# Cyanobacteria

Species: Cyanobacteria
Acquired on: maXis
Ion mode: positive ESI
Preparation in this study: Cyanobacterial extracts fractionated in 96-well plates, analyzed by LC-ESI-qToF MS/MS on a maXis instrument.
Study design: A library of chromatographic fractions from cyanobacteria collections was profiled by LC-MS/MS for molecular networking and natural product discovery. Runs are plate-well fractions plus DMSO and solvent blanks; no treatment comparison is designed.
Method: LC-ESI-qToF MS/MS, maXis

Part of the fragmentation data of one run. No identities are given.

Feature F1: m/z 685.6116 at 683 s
strong (>30%): 158.9621 226.9502 445.3024 446.3243 526.3116 682.5734 683.4285
medium (5-30%): 149.1062 430.9134 651.4095

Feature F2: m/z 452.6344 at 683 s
strong (>30%): 148.9799 158.9643 166.1647 190.9837 226.9471 362.9108 387.2616 413.2682 450.2220 451.1032

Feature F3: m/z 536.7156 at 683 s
strong (>30%): 125.0734 178.1299 226.9475 284.2941 361.7935 471.7941 494.5294 533.4888 534.3071 534.6061

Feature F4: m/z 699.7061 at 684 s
strong (>30%): 226.9497 430.9141
medium (5-30%): 158.9635 294.9375 311.2923 362.9253 445.2999 498.8985 566.8923 669.4665

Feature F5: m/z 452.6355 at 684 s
strong (>30%): 242.8719 252.9718 300.7778 314.9826 354.9380 371.1593 385.1830 389.7320 449.2604 449.4773

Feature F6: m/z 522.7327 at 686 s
strong (>30%): 270.3143 312.3227 520.5781

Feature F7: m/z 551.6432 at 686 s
strong (>30%): 129.9915 226.9490 244.9380 255.2934 268.2921 313.1945 340.3561 441.2052 465.5121 548.8422

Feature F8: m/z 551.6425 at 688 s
strong (>30%): 157.0120 261.1861 268.2953 270.2772 340.3530 425.1383 486.9651 532.3441 549.0038 549.5947

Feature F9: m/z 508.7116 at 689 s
strong (>30%): 116.1057 226.9482 368.0078 371.1689 439.1475 440.1552 469.3221 469.7962 505.4118 506.5287

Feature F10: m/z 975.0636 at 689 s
strong (>30%): 226.9509
medium (5-30%): 158.9616 294.9421 362.9248 430.9150 566.8875 634.8864 702.8572 770.8565 907.8646

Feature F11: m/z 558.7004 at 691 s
strong (>30%): 226.9494 263.1295 279.1455 312.3263 354.0583 451.1417 516.3223 517.5165 555.6031 555.8470

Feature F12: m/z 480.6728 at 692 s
strong (>30%): 156.8204 158.1538 162.9895 216.9165 256.2615 256.2995 323.6940 376.8508 379.1060 416.0031

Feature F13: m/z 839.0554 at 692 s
strong (>30%): 226.9516 362.9252 566.8895
medium (5-30%): 158.9622 265.9600 294.9383 430.9118 634.8719 702.8667 770.8469

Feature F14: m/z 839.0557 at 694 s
strong (>30%): 226.9510
medium (5-30%): 158.9620 227.9560 362.9245 430.9086 498.8972 566.8904 634.8732 702.8597 703.8563

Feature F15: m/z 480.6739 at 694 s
strong (>30%): 220.1574 226.9533 242.2808 371.1628 441.2951 442.3004 450.2619 453.8874 478.2494 478.5379

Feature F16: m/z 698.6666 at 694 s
strong (>30%): 226.9511 430.9112 566.8884
medium (5-30%): 148.0437 158.9619 216.9190 294.9394 362.9293 498.9010 634.8907

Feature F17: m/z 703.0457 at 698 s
strong (>30%): 226.9499 362.9251 430.9134 498.9022
medium (5-30%): 158.9646 227.9524 566.8851 698.9859 699.4855 699.9872

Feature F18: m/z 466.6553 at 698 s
strong (>30%): 54.9467 226.9465 242.2891 265.9593 418.8684 455.1516 463.3040 463.5225 463.5568 465.1517

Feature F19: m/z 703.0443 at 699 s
strong (>30%): 226.9511 430.9138 566.8889 699.4857
medium (5-30%): 158.9630 294.9354 362.9265 498.9040 698.9919 699.9846

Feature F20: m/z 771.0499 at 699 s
strong (>30%): 226.9507 362.9236 634.8744
medium (5-30%): 227.9530 294.9395 430.9136 498.8968 499.8992 566.8867 702.8558

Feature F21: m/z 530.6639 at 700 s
strong (>30%): 226.9501 528.5550
medium (5-30%): 158.9634 236.9331 312.3235 341.3674 399.2556 430.9178 498.8345 528.3185

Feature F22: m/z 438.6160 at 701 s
strong (>30%): 158.9637 160.0913 226.9455 242.2832 268.9643 301.1715 308.9279 339.2809 342.3812 371.1627

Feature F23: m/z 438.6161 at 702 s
strong (>30%): 216.9192 226.9491 267.0293 329.2337 371.1626 392.1594 406.2077 406.7052 416.2301 423.1268

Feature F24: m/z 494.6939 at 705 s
strong (>30%): 226.9518 270.3159
medium (5-30%): 242.2844 362.9261

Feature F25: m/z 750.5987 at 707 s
strong (>30%): 709.3778 710.3875 711.3843 746.8447 747.8494
medium (5-30%): 158.9621 226.9501 430.9231 712.3851 748.8479

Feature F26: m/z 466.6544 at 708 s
strong (>30%): 226.9525 242.2830 270.3175 391.1080 464.5197 464.7830 465.0233
medium (5-30%): 103.9548 227.9581 329.8946

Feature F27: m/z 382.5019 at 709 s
strong (>30%): 123.0874 130.0892 158.1536 159.1586 219.9304 248.7552 293.1727 315.1698 316.1985 380.9907

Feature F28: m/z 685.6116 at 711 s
strong (>30%): 226.9525 683.4274
medium (5-30%): 158.9635 173.1589 362.9226 420.9106 522.5942 551.7713 683.5807 685.6128

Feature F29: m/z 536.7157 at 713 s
strong (>30%): 226.9501 270.3162 282.3110 284.2953 326.4055 533.5693 534.3433 534.5616 534.5881 534.7687

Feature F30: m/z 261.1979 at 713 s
strong (>30%): 66.0888 166.1030 178.9870 180.9825 186.0850 194.9052 244.1074 259.1136 259.2801

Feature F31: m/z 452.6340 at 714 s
strong (>30%): 116.0883 144.9827 226.9518 254.2866 260.0394 309.3507 352.8118 413.2672 450.4202 450.4523

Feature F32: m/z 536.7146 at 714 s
strong (>30%): 254.2866 282.3129 283.2855 284.2888 285.3354 286.2921 376.9003 492.5558 534.5585 536.7123

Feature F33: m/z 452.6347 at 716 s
strong (>30%): 141.0493 214.2456 254.2850 261.0154 326.3366 352.8047 370.8251 385.1754 413.2670 442.2919

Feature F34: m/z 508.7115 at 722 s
strong (>30%): 214.1499 226.9513 256.3003 371.1602 372.1565 439.1510 472.2594 505.5354 506.2300 506.5662

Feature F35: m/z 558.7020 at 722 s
strong (>30%): 158.9641 226.9498 255.7579 259.1675 352.9004 377.1411 420.8879 465.8258 516.5181 555.8443

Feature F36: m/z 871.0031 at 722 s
strong (>30%): 226.9499 430.9112
medium (5-30%): 158.9622 362.9240 498.8988 566.8904 594.2692 702.8566 772.8582 828.7363

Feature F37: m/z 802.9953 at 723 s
strong (>30%): 226.9501 362.9234 498.8947
medium (5-30%): 158.9622 294.9424 430.9117 469.9187 522.6072 566.8937 668.4909

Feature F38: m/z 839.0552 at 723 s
strong (>30%): 226.9510 702.8615
medium (5-30%): 158.9621 175.1228 362.9256 430.9092 494.5576 498.8960 566.8870 634.8807

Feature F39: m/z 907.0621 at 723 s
strong (>30%): 226.9516 634.8751 770.8555
medium (5-30%): 158.9628 242.9241 362.9289 430.9069 498.8988 636.8595 702.8627

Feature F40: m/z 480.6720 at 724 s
strong (>30%): 156.1703 242.2863 258.2806 395.3844 409.4737 437.9967 449.3963 478.2663 478.4938 478.5270

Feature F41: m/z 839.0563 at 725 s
strong (>30%): 158.9628 226.9509 430.9151 566.8867 702.8627
medium (5-30%): 362.9256 498.9037 634.8757 703.8669 770.8546

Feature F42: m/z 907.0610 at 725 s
strong (>30%): 226.9520 634.8740
medium (5-30%): 362.9250 430.9088 466.5402 498.8992 702.8621 770.8479 771.8691 903.5759

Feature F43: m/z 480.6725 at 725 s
strong (>30%): 170.1974 173.0830 242.2394 243.2965 244.3031 254.2846 257.2681 282.3150 408.4720 478.5335

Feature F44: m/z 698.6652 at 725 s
strong (>30%): 226.9512 430.9128
medium (5-30%): 90.9814 158.9621 294.9363 362.9227 498.8977 566.8844 634.8746 664.4374

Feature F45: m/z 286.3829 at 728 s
strong (>30%): 95.8931 112.1119 210.9155 216.9278 232.1096 243.1492 284.2918

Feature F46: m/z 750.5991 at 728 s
strong (>30%): 226.9481 709.3783 710.3798 711.3807 746.8457
medium (5-30%): 158.9680 362.9215 712.3771 747.8442 748.8550

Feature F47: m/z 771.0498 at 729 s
strong (>30%): 158.9642 226.9513 362.9274 498.9004 566.8929
medium (5-30%): 294.9346 430.9154 567.9081 634.8716 702.8665

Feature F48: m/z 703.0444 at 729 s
strong (>30%): 226.9514 362.9234 430.9111
medium (5-30%): 158.9631 459.3161 460.3234 498.9021 566.8911 634.8649 701.5422

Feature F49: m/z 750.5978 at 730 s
strong (>30%): 709.3789 710.3842 711.3796 712.3817
medium (5-30%): 226.9492 243.9394 693.3561 694.3475 746.8441 747.8450

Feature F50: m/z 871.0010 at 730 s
strong (>30%): 226.9494
medium (5-30%): 158.9641 294.9379 362.9297 430.9111 471.2995 498.8957 566.8860 593.3376 702.8668

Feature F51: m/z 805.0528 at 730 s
strong (>30%): 226.9508 362.9236
medium (5-30%): 158.9613 292.9611 430.9121 498.8977 566.8830 634.8791 637.5027 702.8784

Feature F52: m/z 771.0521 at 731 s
strong (>30%): 226.9494 362.9244 430.9125 498.9007 566.8901
medium (5-30%): 158.9624 499.9091 567.8812 634.8729 702.8632

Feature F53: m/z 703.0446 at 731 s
strong (>30%): 226.9502 430.9139 498.8980
medium (5-30%): 158.9630 362.9258 431.9184 566.8842 634.8778 699.4915 701.5430

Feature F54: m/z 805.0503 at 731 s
strong (>30%): 226.9491 430.9114
medium (5-30%): 158.9619 362.9221 400.1619 498.8936 566.8887 634.8671 702.8574 770.8332

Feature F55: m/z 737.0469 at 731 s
strong (>30%): 226.9503 430.9120
medium (5-30%): 158.9637 469.9176 494.5670 498.9046 616.6903 734.5496 735.4940 735.5065

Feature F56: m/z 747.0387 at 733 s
strong (>30%): 709.3795 710.3820
medium (5-30%): 226.9488 711.3771
weak (<5%): 404.9096 653.3169 693.3449 710.4527 710.4722 744.8226

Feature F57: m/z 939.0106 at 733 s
strong (>30%): 226.9515
medium (5-30%): 158.9633 362.9257 430.9148 494.5711 498.8986 522.5957 634.8804 702.8673 769.6815

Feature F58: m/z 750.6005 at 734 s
strong (>30%): 709.3817 710.3840 711.3818
medium (5-30%): 712.3856
weak (<5%): 693.3511 695.3469 713.3859 746.8467

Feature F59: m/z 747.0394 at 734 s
strong (>30%): 709.3812
medium (5-30%): 710.3839 711.3804
weak (<5%): 693.3482 695.3420 744.8292

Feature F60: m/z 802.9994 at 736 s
strong (>30%): 158.9645 226.9506 362.9225
medium (5-30%): 363.9201 420.8957 430.9174 498.9000 566.8979 709.3723 770.8407

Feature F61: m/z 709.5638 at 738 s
strong (>30%): 495.2652 496.2651 551.3293 607.3887 663.4521 664.4525
medium (5-30%): 226.9533 362.9247 439.2010 552.3345

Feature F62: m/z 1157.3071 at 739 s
strong (>30%): 494.5627 495.5704
medium (5-30%): 158.9603 226.9503 362.9264 491.2956 492.3723 496.5718 497.5647 498.9092

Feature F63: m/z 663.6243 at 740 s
strong (>30%): 226.9501 439.2018 440.2057 495.2657 496.2704 551.3226
medium (5-30%): 383.1396 607.3911 608.3931 661.4409

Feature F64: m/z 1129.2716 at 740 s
strong (>30%): 466.5335 467.5339
medium (5-30%): 219.0636 226.9501 227.9544 468.5351 702.8802
weak (<5%): 264.9296 362.9193 466.4819

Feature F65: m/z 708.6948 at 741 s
strong (>30%): 495.2669 551.3301 663.4537 664.4594
medium (5-30%): 439.2034 496.2699 552.3338 607.3925 665.4636 705.4283

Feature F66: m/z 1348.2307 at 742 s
strong (>30%): 685.4359 686.4382
medium (5-30%): 226.9482 362.9251 430.9112 687.4410 688.4428
weak (<5%): 138.1631 265.9678 634.8884

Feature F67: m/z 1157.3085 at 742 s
strong (>30%): 494.5658 495.5702
medium (5-30%): 121.9930 158.9633 226.9529 430.9191 498.8972 566.9040 685.4464 1091.6855

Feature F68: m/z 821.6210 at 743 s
strong (>30%): 685.4369 686.4402
medium (5-30%): 157.0846 161.1065 162.1109 163.1217 226.9510 498.9070 687.4424 688.4322

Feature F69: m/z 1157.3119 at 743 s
strong (>30%): 494.5648 495.5679
medium (5-30%): 158.9633 226.9518 362.9265 430.9126 498.9009 498.9648 686.4509 945.7095

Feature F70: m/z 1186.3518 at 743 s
strong (>30%): 522.5963 523.6036
medium (5-30%): 158.9645 226.9543 255.9526 362.9249 430.9200 524.6053 685.4492 686.4531

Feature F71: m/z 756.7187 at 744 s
strong (>30%): 711.3811 712.3843 713.3849
medium (5-30%): 94.0648 685.4406 686.4353 714.3893 753.4092 754.4135
weak (<5%): 226.9494

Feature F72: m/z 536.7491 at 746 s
strong (>30%): 265.9663 270.2681 270.3139 282.3192 284.3343 326.9744 336.9307 472.8270 494.5338 534.5623

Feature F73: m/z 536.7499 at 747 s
strong (>30%): 158.9643 226.9532 265.9599 336.9266 401.0068 492.5527 493.5425 533.5820 534.5653 534.8369

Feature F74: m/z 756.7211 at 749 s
strong (>30%): 711.3803 712.3811 713.3854
medium (5-30%): 226.9511 363.9229 430.9197 488.8703 686.4452 714.3805 753.4090

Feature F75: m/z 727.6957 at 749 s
strong (>30%): 685.4330 686.4390
medium (5-30%): 226.9503 687.4406
weak (<5%): 362.9254 592.8096 597.3869 688.4371 703.4363 704.4460

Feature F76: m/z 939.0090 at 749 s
strong (>30%): 158.9612 226.9510 634.8746
medium (5-30%): 311.2924 362.9256 430.9120 498.8984 523.6051 566.8940 702.8569

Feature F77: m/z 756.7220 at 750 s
strong (>30%): 711.3821 712.3823 713.3896
medium (5-30%): 158.9621 226.9515 522.5887 624.8495 685.4401 714.3797 727.4954

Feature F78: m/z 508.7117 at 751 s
strong (>30%): 508.7114
medium (5-30%): 227.0086 371.2621 506.6634
weak (<5%): 365.9561 439.2630 440.2650 448.0297 478.3645 505.6687
